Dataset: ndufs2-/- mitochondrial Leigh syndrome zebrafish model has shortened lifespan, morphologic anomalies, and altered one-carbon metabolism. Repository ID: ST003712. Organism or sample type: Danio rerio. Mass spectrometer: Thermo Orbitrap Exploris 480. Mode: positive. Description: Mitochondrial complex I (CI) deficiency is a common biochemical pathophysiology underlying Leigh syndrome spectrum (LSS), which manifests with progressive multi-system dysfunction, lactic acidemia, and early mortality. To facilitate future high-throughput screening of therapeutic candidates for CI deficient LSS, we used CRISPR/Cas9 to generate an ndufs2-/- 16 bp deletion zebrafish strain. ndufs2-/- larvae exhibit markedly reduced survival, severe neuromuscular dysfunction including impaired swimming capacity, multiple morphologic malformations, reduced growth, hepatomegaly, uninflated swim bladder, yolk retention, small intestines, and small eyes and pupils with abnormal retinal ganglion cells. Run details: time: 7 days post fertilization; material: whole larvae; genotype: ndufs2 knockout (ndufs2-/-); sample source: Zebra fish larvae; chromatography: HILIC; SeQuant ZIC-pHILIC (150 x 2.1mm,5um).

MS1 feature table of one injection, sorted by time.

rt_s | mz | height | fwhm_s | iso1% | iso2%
539 | 114.636 | 9.9e4 | 31 | - | -
539 | 353.985 | 8.7e4 | 10 | - | -
540 | 1031.988 | 1.6e6 | 42 | - | -
540 | 192.033 | 1.4e6 | 10 | - | -
540 | 1031.442 | 1.3e6 | 37 | 25 | -
540 | 1134.485 | 1.3e6 | 24 | 202 | -
540 | 210.134 | 1.3e6 | 53 | - | -
540 | 1032.080 | 1.3e6 | 39 | - | -
540 | 1135.287 | 1.2e6 | 29 | - | -
540 | 303.167 | 1.0e6 | 11 | 16 | -
540 | 208.047 | 7.8e5 | 10 | - | -
540 | 401.062 | 6.2e5 | 11 | - | -
540 | 160.061 | 6.2e5 | 21 | - | -
540 | 206.158 | 3.3e5 | 20 | - | -
540 | 164.009 | 3.1e5 | 19 | - | -
540 | 945.572 | 3.0e5 | 10 | 243 | -
540 | 961.577 | 2.7e5 | 16 | - | -
540 | 291.156 | 2.5e5 | 10 | - | -
540 | 639.073 | 2.3e5 | 11 | - | -
540 | 146.027 | 2.3e5 | 7 | - | -
540 | 1144.884 | 2.1e5 | 7 | - | -
540 | 414.885 | 2.1e5 | 9 | - | -
540 | 387.011 | 2.0e5 | 11 | - | -
540 | 551.902 | 1.8e5 | 10 | - | -
540 | 144.982 | 1.7e5 | 37 | - | -
540 | 293.094 | 1.7e5 | 10 | - | -
540 | 320.109 | 1.6e5 | 10 | - | -
540 | 1138.681 | 1.6e5 | 17 | - | -
540 | 451.168 | 1.5e5 | 10 | - | -
540 | 176.962 | 1.5e5 | 9 | - | -
540 | 221.018 | 1.5e5 | 11 | - | -
540 | 242.285 | 1.4e5 | 337 | - | -
540 | 357.935 | 1.4e5 | 11 | - | -
540 | 1058.447 | 1.2e5 | 10 | - | -
540 | 1144.784 | 1.1e5 | 16 | - | -
540 | 146.981 | 1.0e5 | 6 | - | -
540 | 114.625 | 9.8e4 | 30 | - | -
540 | 987.334 | 8.8e4 | 14 | - | -
541 | 191.067 | 6.3e5 | 10 | - | -
541 | 184.028 | 5.7e5 | 10 | - | -
541 | 416.861 | 4.3e5 | 9 | - | -
541 | 450.019 | 3.3e5 | 11 | - | -
541 | 336.895 | 2.8e5 | 9 | - | -
541 | 438.843 | 2.8e5 | 9 | - | -
541 | 1133.184 | 2.1e5 | 24 | - | -
541 | 529.920 | 1.7e5 | 7 | - | -
541 | 459.904 | 1.4e5 | 9 | - | -
541 | 1045.448 | 1.3e5 | 10 | - | -
541 | 84.081 | 1.3e5 | 46 | - | -
541 | 379.129 | 1.2e5 | 9 | - | -
541 | 203.007 | 9.6e4 | 11 | - | -
541 | 97.029 | 9.3e4 | 11 | - | -
541 | 237.997 | 8.6e4 | 11 | - | -
541 | 1144.383 | 8.6e4 | 9 | - | -
543 | 351.098 | 7.4e5 | 11 | 13 | -
543 | 1135.387 | 7.4e5 | 31 | - | -
543 | 255.101 | 4.3e5 | 10 | - | -
543 | 946.157 | 3.1e5 | 43 | - | -
543 | 1032.353 | 2.7e5 | 23 | - | -
543 | 351.042 | 2.4e5 | 11 | - | -
543 | 429.023 | 1.4e5 | 14 | - | -
543 | 217.082 | 1.2e5 | 30 | - | -
543 | 1137.285 | 1.0e5 | 19 | - | -
544 | 288.120 | 1.0e6 | 11 | 11 | -
544 | 945.739 | 6.0e5 | 34 | - | -
544 | 270.109 | 3.3e5 | 11 | - | -
544 | 158.097 | 1.9e5 | 339 | - | -
544 | 946.324 | 1.8e5 | 23 | - | -
544 | 465.993 | 1.3e5 | 9 | - | -
544 | 1032.534 | 1.3e5 | 17 | - | -
544 | 1045.358 | 1.3e5 | 17 | - | -
544 | 169.097 | 8.8e4 | 27 | - | -
546 | 246.030 | 2.1e5 | 10 | - | -
546 | 168.077 | 1.3e5 | 24 | - | -
546 | 373.079 | 8.4e4 | 7 | - | -
547 | 441.112 | 1.6e6 | 11 | 16 | 9
547 | 946.073 | 4.7e5 | 36 | - | -
547 | 447.173 | 1.8e5 | 11 | - | -
547 | 362.157 | 1.5e5 | 13 | - | -
547 | 200.032 | 9.9e4 | 10 | - | -
547 | 87.100 | 9.2e4 | 31 | - | -
547 | 114.656 | 8.6e4 | 23 | - | -
549 | 945.823 | 8.1e5 | 37 | - | -
549 | 109.029 | 7.7e5 | 11 | - | -
549 | 316.058 | 2.2e5 | 10 | - | -
549 | 1133.284 | 2.1e5 | 16 | - | -
549 | 463.094 | 1.6e5 | 11 | - | -
549 | 204.135 | 1.3e5 | 19 | - | -
549 | 472.074 | 8.9e4 | 11 | - | -
549 | 1026.437 | 8.8e4 | 9 | - | -
550 | 304.115 | 1.3e6 | 11 | 13 | -
550 | 311.099 | 5.9e5 | 10 | 14 | -
550 | 136.062 | 3.1e5 | 49 | - | -
550 | 278.064 | 2.3e5 | 16 | - | -
550 | 484.118 | 1.6e5 | 14 | - | -
550 | 260.088 | 1.5e5 | 9 | - | -
550 | 136.112 | 1.4e5 | 337 | - | -
550 | 332.032 | 1.3e5 | 9 | - | -
550 | 1130.382 | 1.1e5 | 20 | - | -
550 | 1033.894 | 8.6e4 | 14 | - | -
